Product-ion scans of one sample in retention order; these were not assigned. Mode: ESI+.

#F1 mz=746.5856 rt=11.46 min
strong (>30%): 678.602 679.615
medium (5-30%): 363.269 680.620 700.579 701.603 743.537 744.143 744.462 744.845

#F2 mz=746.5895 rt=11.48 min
strong (>30%): 678.600 679.601
medium (5-30%): 289.080 307.195 495.318 678.540 701.567 744.163 744.502 744.823

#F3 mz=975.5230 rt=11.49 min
strong (>30%): 553.218 554.218 629.242 630.235 907.523 908.545 929.503
medium (5-30%): 597.211 633.196 651.223

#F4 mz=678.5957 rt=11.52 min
strong (>30%): 115.087 349.284 368.279 385.307 403.316
medium (5-30%): 116.088 133.099 159.075 367.300 395.324

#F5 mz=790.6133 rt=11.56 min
strong (>30%): 722.624 723.631
medium (5-30%): 420.276 421.272 722.550 724.630
weak (<5%): 726.529

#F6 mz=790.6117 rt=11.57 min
strong (>30%): 722.628 723.629
medium (5-30%): 420.263 724.635
weak (<5%): 146.021 723.556 725.542

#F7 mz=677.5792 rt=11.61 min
strong (>30%): 115.087 349.289 385.304
medium (5-30%): 133.099 159.076 279.268 350.279 367.295 378.308 675.543

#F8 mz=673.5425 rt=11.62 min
strong (>30%): 673.540
medium (5-30%): 115.087 135.977 137.073 159.073 395.331 396.291 624.500 669.942 671.658

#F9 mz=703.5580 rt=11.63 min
strong (>30%): 137.066 282.278 703.557
medium (5-30%): 252.263 264.268 407.275 563.503 589.469 682.634 686.522

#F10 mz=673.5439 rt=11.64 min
strong (>30%): 673.549
medium (5-30%): 137.050 137.066 247.241 467.040 557.606 559.456 561.404 656.539 670.575

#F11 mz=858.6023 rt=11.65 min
strong (>30%): 420.273 722.619 723.638
medium (5-30%): 119.956 328.147 343.240 503.238 724.639 812.300 855.210

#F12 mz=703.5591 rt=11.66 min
strong (>30%): 137.071 703.563
medium (5-30%): 264.266 282.278 407.288 589.480 590.485 665.631 685.557 686.544

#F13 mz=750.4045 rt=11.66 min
strong (>30%): 709.385 710.383 711.383
medium (5-30%): 175.003 186.994 217.082 705.711 712.385 712.436 748.567

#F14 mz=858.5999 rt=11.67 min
strong (>30%): 722.627
medium (5-30%): 119.090 142.940 429.945 491.357 503.233 675.032 723.635 724.630 855.623

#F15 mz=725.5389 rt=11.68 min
strong (>30%): 722.612 725.538
medium (5-30%): 120.967 191.040 195.003 513.325 563.501 683.452 685.441 722.802

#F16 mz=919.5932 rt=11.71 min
strong (>30%): 640.290 641.304 919.604
medium (5-30%): 158.963 226.956 581.272 582.271 642.312 642.366 706.574

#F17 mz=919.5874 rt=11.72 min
strong (>30%): 641.287 919.593
medium (5-30%): 197.191 387.226 471.213 582.283 642.312 643.309 855.033 915.577

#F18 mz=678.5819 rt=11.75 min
strong (>30%): 115.085 367.296 385.309 403.313
medium (5-30%): 113.066 117.076 263.233 349.285 368.286 378.288

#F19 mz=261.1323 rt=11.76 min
strong (>30%): 261.135
medium (5-30%): 119.050 149.053 161.140 167.068 174.099 186.103 221.131 230.877
weak (<5%): 182.983

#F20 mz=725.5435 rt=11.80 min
strong (>30%): 725.543
medium (5-30%): 331.207 341.236 429.270 430.297 504.273 586.487 685.439 722.633 723.611

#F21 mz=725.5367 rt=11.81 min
strong (>30%): 429.277 685.418 725.535
medium (5-30%): 158.019 177.066 234.111 243.983 445.383 513.332 563.530

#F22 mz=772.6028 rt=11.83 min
strong (>30%): 704.615 705.615
medium (5-30%): 706.633
weak (<5%): 275.081 663.495 705.530 705.723 727.609 769.069

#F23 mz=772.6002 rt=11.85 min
strong (>30%): 704.617 705.618
medium (5-30%): 706.620 726.598
weak (<5%): 194.999 429.327 704.445 707.607 707.849 727.597

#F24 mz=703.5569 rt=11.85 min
strong (>30%): 703.558
medium (5-30%): 115.086 137.072 563.505 589.479 590.501 622.017 686.536 701.365 701.658

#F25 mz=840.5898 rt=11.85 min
strong (>30%): 704.619 705.634
medium (5-30%): 482.306 503.424 565.466 580.981 615.413 642.417 702.615 722.626

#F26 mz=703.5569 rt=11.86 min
strong (>30%): 137.070 589.481 703.555
medium (5-30%): 115.087 138.073 140.957 622.025 685.553 700.622 701.634

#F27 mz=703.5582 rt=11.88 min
strong (>30%): 137.068 703.550
medium (5-30%): 411.383 589.476 590.487 622.027 685.558 686.532 700.451 700.620

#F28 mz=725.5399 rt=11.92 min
strong (>30%): 725.541
medium (5-30%): 164.010 177.055 177.084 187.045 331.226 423.343 615.493 685.432 723.549

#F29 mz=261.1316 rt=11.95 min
strong (>30%): 261.128
medium (5-30%): 140.999 175.970 204.153 204.866 259.119

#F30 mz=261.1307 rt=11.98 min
strong (>30%): 261.132
medium (5-30%): 147.094 161.103 163.121 178.117 184.098 194.864 215.139
weak (<5%): 221.047

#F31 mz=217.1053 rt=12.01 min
strong (>30%): 217.104
medium (5-30%): 107.075 176.105 186.126 190.091
weak (<5%): 177.100

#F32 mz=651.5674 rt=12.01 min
strong (>30%): 115.085 116.073 334.295 351.301 353.289 369.311 380.330 651.571
medium (5-30%): 133.099 333.283

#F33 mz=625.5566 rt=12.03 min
strong (>30%): 622.031
medium (5-30%): 115.087 173.087 333.296 351.317 369.309 393.974 540.009 541.009 623.032

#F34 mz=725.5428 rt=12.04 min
strong (>30%): 725.537
medium (5-30%): 164.005 173.156 177.060 195.000 429.273 563.489 681.444 723.557 723.622

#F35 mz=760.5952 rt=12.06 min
strong (>30%): 692.612 693.617 693.645
medium (5-30%): 101.072 164.016 359.020 694.617 695.535 716.435 725.543

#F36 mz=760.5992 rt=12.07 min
strong (>30%): 692.616 693.627
medium (5-30%): 120.973 200.961 434.234 459.175 524.187 725.564 726.532 757.494

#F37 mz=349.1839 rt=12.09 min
strong (>30%): 349.185
medium (5-30%): 137.971 347.171 347.212

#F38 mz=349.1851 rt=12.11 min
strong (>30%): 349.186
medium (5-30%): 116.000 291.117 291.241 347.159
weak (<5%): 108.076 287.196

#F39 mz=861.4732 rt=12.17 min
strong (>30%): 861.474
medium (5-30%): 121.099 198.978 546.228 583.255 584.429 605.239 662.612 695.554 792.562

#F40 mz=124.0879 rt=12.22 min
strong (>30%): 107.057 124.089

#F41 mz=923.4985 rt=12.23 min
strong (>30%): 325.273 599.236 923.509
medium (5-30%): 226.950 256.962 274.975 349.011 427.222 519.273 600.245

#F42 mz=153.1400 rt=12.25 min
strong (>30%): 153.139
medium (5-30%): 96.082 102.950 107.052 111.088 113.115 123.093 124.098 125.105 136.099

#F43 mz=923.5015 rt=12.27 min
strong (>30%): 325.274 599.237 923.513
medium (5-30%): 226.952 256.959 349.010 519.268 581.216 600.246 905.494

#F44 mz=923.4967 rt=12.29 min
strong (>30%): 325.276 581.223 599.235 923.500
medium (5-30%): 226.950 274.974 326.278 349.012 519.268 600.235

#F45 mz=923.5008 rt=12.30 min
strong (>30%): 325.276 349.001 599.235 923.504
medium (5-30%): 274.972 326.275 501.258 519.279 600.247 639.757

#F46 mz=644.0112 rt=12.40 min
strong (>30%): 644.008
medium (5-30%): 117.099 173.093 184.889 216.889 354.759 440.668 473.767 534.154 558.948

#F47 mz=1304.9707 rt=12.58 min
strong (>30%): 701.960 703.957
medium (5-30%): 622.019 683.952 685.925 685.963 702.955 711.971 713.948 1304.969

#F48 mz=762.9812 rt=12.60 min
strong (>30%): 602.020 677.963 695.978 721.958 739.965
medium (5-30%): 393.973 540.011 678.978 696.980 705.970

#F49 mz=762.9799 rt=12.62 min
strong (>30%): 602.024 677.965 695.975 721.961
medium (5-30%): 266.908 678.969 696.967 722.960 739.971 740.981

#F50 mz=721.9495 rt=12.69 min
strong (>30%): 582.011 602.022 622.030 701.961
medium (5-30%): 214.918 248.909 318.789 540.008 681.961 705.982

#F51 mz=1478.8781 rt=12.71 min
strong (>30%): 721.956 739.960
medium (5-30%): 622.043 719.957 722.957 737.972 740.959 857.848 875.854 1006.815

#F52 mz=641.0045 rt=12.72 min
strong (>30%): 602.021 622.023
medium (5-30%): 299.931 345.859 442.300 500.745 565.644 589.600 603.011 603.037

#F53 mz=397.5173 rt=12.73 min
strong (>30%): 115.960 133.969
medium (5-30%): 113.965 116.962 131.976 307.981 318.982 331.211 349.984 393.967

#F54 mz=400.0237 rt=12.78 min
strong (>30%): 115.960
medium (5-30%): 113.965 116.960 133.974 229.925 328.981 353.948 373.963 393.973 397.964

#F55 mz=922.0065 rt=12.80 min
strong (>30%): 922.006
medium (5-30%): 301.140 488.691 510.832 636.744 705.960 711.947 729.944 730.008 857.802

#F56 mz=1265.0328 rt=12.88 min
strong (>30%): 644.004
medium (5-30%): 178.975 600.760 602.003 622.017 623.032 645.017 706.993 894.333 1042.260

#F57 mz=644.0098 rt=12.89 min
strong (>30%): 540.007 602.022 644.009
medium (5-30%): 98.989 290.885 345.748 357.226 414.043 495.901 562.031

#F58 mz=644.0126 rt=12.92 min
strong (>30%): 602.023 644.018
medium (5-30%): 252.930 330.843 378.855 389.462 435.967 583.017 622.026 641.027

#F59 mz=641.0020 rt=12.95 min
strong (>30%): 602.022 640.995
medium (5-30%): 366.134 366.662 470.830 519.711 540.002 581.991 603.005 618.021

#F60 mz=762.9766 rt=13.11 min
strong (>30%): 602.020 677.961 695.966 721.957 739.965
medium (5-30%): 373.961 539.998 622.010 622.035 722.963

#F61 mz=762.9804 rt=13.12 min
strong (>30%): 602.019 677.968 695.976 721.956
medium (5-30%): 540.005 622.033 675.965 719.961 722.964 739.971

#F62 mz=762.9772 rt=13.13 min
strong (>30%): 602.014 677.973 695.977 721.961 739.965
medium (5-30%): 424.863 603.029 678.939 693.948 740.982

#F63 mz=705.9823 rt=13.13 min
strong (>30%): 644.006
medium (5-30%): 350.941 382.783 401.112 518.001 538.042 603.027 622.034 645.018 685.989

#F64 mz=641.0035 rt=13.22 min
strong (>30%): 248.979 602.032 603.005
medium (5-30%): 247.931 304.918 307.988 538.013 540.003 542.013 597.981

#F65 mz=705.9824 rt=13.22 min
strong (>30%): 644.020 705.981
medium (5-30%): 446.963 522.777 532.734 570.961 583.012 601.897 602.021 622.017

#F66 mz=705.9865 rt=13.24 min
strong (>30%): 602.035 644.011 705.976
medium (5-30%): 367.955 368.806 432.814 579.894 622.009 645.011 677.985

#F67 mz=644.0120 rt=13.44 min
strong (>30%): 602.026 644.011
medium (5-30%): 309.988 344.862 424.733 538.027 539.078 582.023 603.058 604.028

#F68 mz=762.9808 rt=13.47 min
strong (>30%): 540.011 602.031 677.966 695.977 721.964 739.970
medium (5-30%): 502.024 622.050 657.962 741.001

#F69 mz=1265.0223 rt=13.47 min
strong (>30%): 644.008
medium (5-30%): 211.099 288.788 479.147 620.779 622.028 645.038 646.024 719.419 929.407

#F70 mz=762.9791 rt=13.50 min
strong (>30%): 677.964 695.964 721.950
medium (5-30%): 540.005 603.022 678.970 705.991 719.954 737.956 739.952

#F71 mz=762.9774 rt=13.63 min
strong (>30%): 602.015 677.964 695.979 721.947 722.966
medium (5-30%): 358.927 442.878 458.003 622.050 629.948

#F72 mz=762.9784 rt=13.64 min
strong (>30%): 677.957 695.972 721.954 722.964
medium (5-30%): 540.013 602.011 607.789 622.031 739.964 740.971

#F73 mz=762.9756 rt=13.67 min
strong (>30%): 602.030 677.966 695.983 705.974 721.957
medium (5-30%): 478.004 540.004 635.968 678.952 739.957

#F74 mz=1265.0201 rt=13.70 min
strong (>30%): 644.006
medium (5-30%): 421.005 627.937 645.019 662.079 739.092 768.563 834.968 894.886 1101.124

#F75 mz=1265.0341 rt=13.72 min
strong (>30%): 644.009
medium (5-30%): 405.824 530.955 535.186 602.797 630.598 643.923 645.037 645.148 1103.362

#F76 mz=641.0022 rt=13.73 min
strong (>30%): 602.012
medium (5-30%): 435.867 518.014 520.004 527.727 538.001 571.698 603.039 630.983 637.981

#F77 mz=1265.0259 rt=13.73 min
strong (>30%): 644.005
medium (5-30%): 378.852 447.660 504.893 622.031 643.279 643.816 644.993 838.031 980.594

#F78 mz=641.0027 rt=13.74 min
strong (>30%): 602.019
medium (5-30%): 155.009 297.910 308.998 439.027 472.751 517.997 622.008 631.013 637.968

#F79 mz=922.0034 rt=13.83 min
strong (>30%): 922.002
medium (5-30%): 337.106 447.798 483.169 728.536 750.996 757.245 770.121 841.914 843.898

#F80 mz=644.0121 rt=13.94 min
strong (>30%): 602.021 644.010
medium (5-30%): 164.960 309.952 456.009 472.761 496.981 581.999 583.012 637.971

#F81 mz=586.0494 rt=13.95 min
strong (>30%): 558.023
medium (5-30%): 207.934 282.883 289.942 388.866 391.972 494.003 557.967 559.000 586.053

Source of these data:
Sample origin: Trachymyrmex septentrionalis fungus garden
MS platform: maXis
Method: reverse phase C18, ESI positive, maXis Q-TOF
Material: fungus garden
Extract: dichloromethane-methanol 2:1
Latitude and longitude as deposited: 35.86 N, 78.76 W
Dataset: IIN - Fungus-growing T. septentrionalis Gardens Extracts LC-MS/MS
